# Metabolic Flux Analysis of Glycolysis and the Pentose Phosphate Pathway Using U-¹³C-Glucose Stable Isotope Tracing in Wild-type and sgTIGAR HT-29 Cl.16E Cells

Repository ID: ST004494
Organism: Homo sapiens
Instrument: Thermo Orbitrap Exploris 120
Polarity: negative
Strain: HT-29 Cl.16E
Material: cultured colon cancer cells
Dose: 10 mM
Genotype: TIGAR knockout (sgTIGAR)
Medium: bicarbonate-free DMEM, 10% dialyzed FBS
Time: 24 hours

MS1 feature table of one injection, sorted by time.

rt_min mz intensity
5.40 157.0222 2.3e5
5.40 219.0145 2.3e5
5.41 134.8947 6.8e5
5.41 315.1416 2.4e5
5.41 217.0078 2.0e5
5.41 272.0541 2.0e5
5.41 265.0331 1.2e6
5.41 194.9058 1.2e6
5.41 307.1147 1.2e6
5.42 280.1038 3.4e5
5.42 392.0923 2.0e5
5.43 655.2816 1.6e6
5.43 644.2447 5.9e5
5.43 647.2547 4.8e5
5.43 357.1038 4.7e5
5.43 331.0555 4.2e5
5.43 653.2749 3.7e5
5.43 654.2783 3.5e5
5.43 330.0522 3.3e5
5.43 328.0455 2.7e5
5.43 154.0622 6.1e5
5.43 239.0398 2.4e5
5.43 203.0230 2.4e5
5.43 737.2849 2.1e5
5.44 225.0993 1.8e6
5.44 310.0770 3.7e5
5.45 143.9915 4.5e5
5.46 136.0437 4.8e5
5.46 203.0231 2.6e5
5.46 257.0779 2.3e5
5.47 243.0623 3.0e5
5.47 199.0555 6.8e5
5.47 284.0332 3.0e5
5.48 217.0030 4.7e5
5.49 342.1524 2.1e5
5.49 334.1257 4.4e5
5.49 387.0262 3.1e5
5.51 305.0231 3.8e5
5.51 116.9725 2.8e5
5.52 168.9894 6.1e5
5.52 223.0200 2.7e5
5.53 116.9286 8.6e5
5.53 143.9914 6.0e5
5.53 176.0474 4.1e5
5.54 91.0505 5.5e5
5.54 76.0396 1.3e6
5.54 174.0408 8.4e5
5.54 176.0475 5.4e5
5.54 179.0578 4.3e5
5.54 180.0610 4.1e5
5.54 178.0542 3.6e5
5.54 117.0194 1.2e6
5.55 174.0164 4.6e5
5.55 201.0255 1.7e6
5.55 168.9894 6.5e5
5.55 154.0622 2.8e5
5.56 73.0295 1.8e6
5.56 75.0362 1.3e6
5.56 194.9058 1.3e6
5.56 74.0329 6.5e5
5.56 103.0222 5.4e5
5.56 78.9590 5.2e5
5.56 99.0088 2.9e5
5.56 96.9696 2.8e5
5.56 102.0188 2.1e5
5.57 73.0295 1.7e6
5.57 174.0165 8.9e5
5.57 343.0911 7.0e5
5.57 258.0384 3.9e5
5.57 195.0326 3.8e5
5.57 171.0064 3.2e5
5.57 261.0485 2.6e5
5.58 193.0263 1.2e6
5.58 196.0365 9.5e5
5.58 273.9418 8.3e5
5.58 134.8947 6.7e5
5.58 663.0820 3.3e5
5.58 116.0717 2.8e5
5.58 136.8917 2.5e5
5.58 747.0916 2.0e5
5.58 639.0933 6.4e5
5.58 665.0882 4.1e5
5.58 130.0874 3.9e5
5.58 216.0181 2.7e5
5.58 333.9540 2.6e5
5.58 972.1416 2.4e5
5.58 352.0566 2.3e5
5.59 640.0961 9.2e5
5.59 234.0287 7.8e5
5.59 642.6049 6.2e5
5.59 643.6082 5.0e5
5.59 111.0200 4.5e5
5.59 633.0731 4.4e5
5.59 114.0301 3.2e5
5.59 113.0267 3.0e5
5.59 697.0950 3.0e5
5.59 305.0419 2.8e5
5.59 664.0853 2.6e5
5.59 649.5823 2.0e5
5.59 310.5603 1.4e6
5.59 507.0905 8.6e5
5.59 309.0553 8.4e5
5.59 719.0432 6.1e5
5.59 306.5469 6.1e5
5.59 699.1013 4.1e5
5.59 579.1218 3.2e5
5.59 158.9391 2.8e5
5.59 88.0404 2.7e5
5.59 216.9846 2.6e5
5.59 657.0744 2.4e5
5.59 652.0576 2.1e5
5.59 203.0866 1.8e6
5.59 201.0255 1.8e6
5.59 636.0828 1.7e6
5.59 310.0587 1.2e6
5.59 610.0876 8.9e5
5.59 309.5571 7.7e5
5.59 201.0710 7.6e5
5.59 721.0498 7.2e5
5.59 722.0530 6.5e5
5.59 639.5947 5.0e5
5.59 634.0765 4.8e5
5.59 666.0922 4.3e5
5.59 700.1046 4.3e5
5.59 714.0262 4.0e5
5.59 628.0562 3.8e5
5.59 290.0654 3.3e5
5.59 660.0840 3.2e5
5.59 692.0780 3.1e5
5.59 659.0810 2.6e5
5.59 179.0560 2.6e5
5.59 723.1035 2.6e5
5.59 308.0519 2.3e5
5.59 302.5334 2.2e5
5.59 150.0310 2.1e5
5.59 306.0453 2.0e5
5.60 78.9590 1.0e6
5.60 635.0794 8.7e5
5.60 196.8949 7.8e5
5.60 180.8999 4.5e5
5.60 725.1098 3.0e5
5.60 168.9813 2.9e5
5.60 179.8921 2.7e5
5.60 193.9033 2.7e5
5.60 178.8843 2.6e5
5.60 349.9033 2.6e5
5.60 104.0345 2.5e5
5.60 653.5950 2.4e5
5.60 269.9316 2.1e5
5.60 973.1436 2.0e5
5.60 172.0008 1.5e6
5.60 193.0264 1.3e6
5.60 134.0472 4.3e5
5.60 116.0256 3.5e5
5.60 726.1138 3.4e5
5.60 85.0043 3.3e5
5.60 112.0121 3.2e5
5.60 113.0155 3.1e5
5.60 658.0636 2.9e5
5.60 114.0189 2.8e5
5.60 386.9649 2.2e5
5.60 192.0231 2.2e5
5.60 499.0637 2.1e5
5.61 168.9893 7.9e5
5.61 91.0505 5.8e5
5.61 105.0378 4.5e5
5.61 92.0345 4.5e5
5.61 115.0222 3.6e5
5.61 231.0623 2.6e5
5.61 418.9897 2.4e5
5.61 417.9863 2.3e5
5.61 748.0949 2.3e5
5.61 133.0143 3.8e5
5.61 300.0490 3.6e5
5.62 308.0759 1.4e6
5.62 116.9286 7.6e5
5.62 194.9058 1.5e6
5.62 306.0691 2.5e5
5.62 195.9058 2.2e5
5.63 341.0462 1.2e6
5.63 422.0461 2.6e5
5.64 340.0429 8.7e5
5.64 639.1361 6.1e5
5.64 638.1328 5.8e5
5.64 317.0578 5.5e5
5.64 343.0530 5.3e5
5.64 640.1394 4.9e5
5.64 641.1426 3.7e5
5.64 423.0495 3.7e5
5.64 661.1182 3.6e5
5.64 660.1149 3.5e5
5.64 137.0277 3.4e5
5.64 136.0243 3.0e5
5.64 662.1216 3.0e5
5.64 637.1293 2.8e5
5.64 683.1006 2.3e5
5.64 663.1248 2.2e5
5.64 682.0971 2.0e5
5.64 445.0314 2.0e5
5.64 133.0143 4.5e5
5.64 151.0432 3.0e5
5.64 134.0360 2.8e5
5.65 147.0299 4.3e5
5.66 92.0345 3.6e5
5.66 74.0247 2.6e5
5.66 152.0467 1.5e6
5.66 134.0361 9.9e5
5.66 151.0433 9.9e5
5.66 133.0328 6.1e5
5.66 150.0400 3.7e5
5.66 131.0261 3.2e5
5.66 132.0294 2.2e5
5.67 146.9660 1.5e6
5.67 149.0366 4.9e5
5.67 129.0194 3.4e5
5.67 143.9915 3.0e5
5.67 154.0622 2.5e5
5.67 305.0231 2.3e5
5.67 78.9590 1.1e6
5.67 168.0431 7.2e5
5.68 366.9908 3.1e5
5.68 272.8832 2.4e5
5.68 418.0725 2.0e5
5.68 282.9577 3.1e5
5.68 193.0264 1.7e6
5.68 196.0364 1.0e6
5.68 111.0088 8.9e5
5.68 456.0282 4.3e5
5.68 453.0181 3.4e5
5.68 238.9104 2.0e5
5.69 432.0328 1.1e6
5.69 426.0127 5.5e5
5.69 168.9812 3.3e5
5.69 232.0130 3.1e5
5.69 234.0286 3.0e5
5.69 431.0292 9.9e5
5.69 202.9689 9.0e5
5.69 280.0616 8.8e5
5.69 433.0361 7.1e5
5.69 178.9221 3.7e5
5.69 464.9677 2.5e5
5.70 264.9520 3.1e5
5.70 244.0405 2.4e5
5.70 398.8861 1.8e6
5.70 338.9887 5.3e5
5.70 260.9391 5.1e5
5.70 610.7996 4.7e5
5.70 830.3054 4.7e5
5.70 178.9601 3.0e5
5.70 684.8307 2.8e5
5.70 258.9264 2.6e5
5.70 804.7895 2.1e5
5.71 203.0866 2.0e6
5.71 316.8690 1.9e6
5.71 488.8771 9.7e5
5.71 296.8948 7.8e5
5.71 318.9198 5.8e5
5.71 397.8897 5.4e5
5.71 586.8541 4.8e5
5.71 652.7563 3.5e5
5.71 556.7866 3.3e5
5.71 344.0055 2.4e5
5.71 458.8097 2.0e5
5.71 216.0180 2.0e5
5.71 627.2669 2.0e5
5.71 390.9002 1.7e6
5.71 412.8697 1.3e6
5.71 202.9323 5.6e5
5.71 752.7399 2.9e5
5.71 178.9727 2.8e5
5.71 300.9093 2.6e5
5.71 554.7791 2.1e5
5.71 607.3885 2.0e5
5.71 782.8075 2.0e5
5.72 436.8278 1.9e6
5.72 412.8822 1.5e6
5.72 534.8049 5.7e5
5.72 732.7219 2.8e5
5.72 428.8560 2.7e5
5.72 88.0404 2.3e5
5.72 474.8126 2.2e5
5.72 420.8681 2.0e5
5.72 607.3784 2.0e5
5.72 201.0710 1.1e6
5.72 254.9133 1.1e6
5.72 232.9024 5.4e5
5.72 92.0345 4.8e5
5.72 160.9296 3.3e5
5.72 706.8130 3.2e5
5.72 120.0316 2.9e5
5.72 518.8449 2.5e5
5.72 826.7714 2.3e5
5.72 174.9469 9.9e5
5.72 330.8793 6.3e5
5.72 416.8425 5.1e5
5.72 510.8589 5.0e5
5.72 608.8362 3.8e5
5.72 356.8615 2.8e5
5.73 178.8843 1.7e6
5.73 434.8641 1.6e6
5.73 352.8611 2.3e5
5.73 924.7470 2.2e5
5.73 193.0263 9.0e5
5.73 654.7633 2.7e5
5.73 413.8705 2.1e5
5.73 335.8792 2.1e5
5.74 298.8584 4.9e5
5.74 434.8517 3.6e5
5.74 532.8286 3.2e5
5.74 88.0404 2.4e5
5.74 179.8844 2.3e5
5.74 197.8950 1.9e6
5.74 336.8874 1.4e6
5.74 194.9004 8.8e5
5.74 630.8184 7.6e5
5.74 318.8768 6.1e5
5.74 130.0874 4.2e5
5.74 74.0247 3.6e5
5.74 450.8380 3.1e5
5.74 548.0808 2.8e5
5.74 848.7538 2.8e5
5.74 548.8152 2.4e5
5.75 178.8843 1.9e6
5.75 234.0286 1.3e6
5.75 532.8410 1.1e6
5.75 728.7954 4.6e5
5.75 332.0056 3.1e5
5.75 545.0708 2.6e5
5.75 265.1479 4.1e5
5.76 750.7773 3.8e5
5.76 547.0775 2.5e5
5.76 627.1870 4.5e5
5.76 327.0613 2.3e5
5.77 193.0264 9.8e5
5.77 613.1399 9.6e5
5.77 152.9864 7.6e5
5.77 195.0331 6.0e5
5.77 299.1183 3.8e5
5.77 329.0681 2.2e5
5.77 631.2003 2.0e6
5.77 301.1250 1.9e6
5.77 632.2037 1.9e6
5.77 621.1668 1.4e6
5.77 391.0751 1.3e6
5.77 397.0951 1.1e6
5.77 290.0882 8.6e5
5.77 620.1634 7.7e5
5.77 618.1567 7.6e5
5.77 623.1734 7.4e5
5.77 616.1500 6.1e5
5.77 628.1903 5.6e5
5.77 381.0914 2.8e5
5.77 322.0445 2.6e5
5.77 330.0715 2.4e5
5.77 136.0243 9.1e5
5.77 398.0986 6.3e5
5.77 293.0982 5.6e5
5.77 300.1217 3.4e5
5.77 198.8991 2.5e5
5.77 298.9893 2.1e5
5.78 652.8005 5.7e5
5.78 91.0504 5.6e5
5.78 166.9751 2.4e5
5.78 576.8052 2.4e5
5.78 433.1060 9.2e5
5.78 554.8230 6.5e5
5.78 570.7971 2.1e5
5.78 772.7591 2.0e5
5.79 117.0104 1.1e6
5.79 456.8462 6.7e5
5.79 674.7827 2.5e5
5.79 174.9884 2.0e5
5.79 168.9812 5.9e5
5.79 296.9825 2.7e5
5.79 296.8201 2.6e5
5.80 247.0320 4.2e5
5.80 411.0218 1.5e6
5.80 699.0537 1.3e6
5.80 410.0184 1.0e6
5.80 408.0116 7.5e5
5.80 696.0436 6.9e5
5.80 409.0151 4.4e5
5.80 691.0265 3.0e5
5.80 720.0320 2.8e5
5.81 698.0504 1.1e6
5.81 601.0765 7.4e5
5.81 600.0734 7.2e5
5.81 402.9949 3.5e5
5.81 116.0070 2.6e5
5.81 721.0361 2.5e5
5.81 331.0554 2.0e5
5.81 570.0647 9.7e5
5.81 598.0667 5.5e5
5.81 203.0230 2.7e5
5.81 552.0013 2.5e5
5.81 550.9979 2.3e5
5.82 201.0255 1.6e6
5.82 241.0119 9.1e5
5.82 192.0176 5.1e5
5.82 812.1126 4.1e5
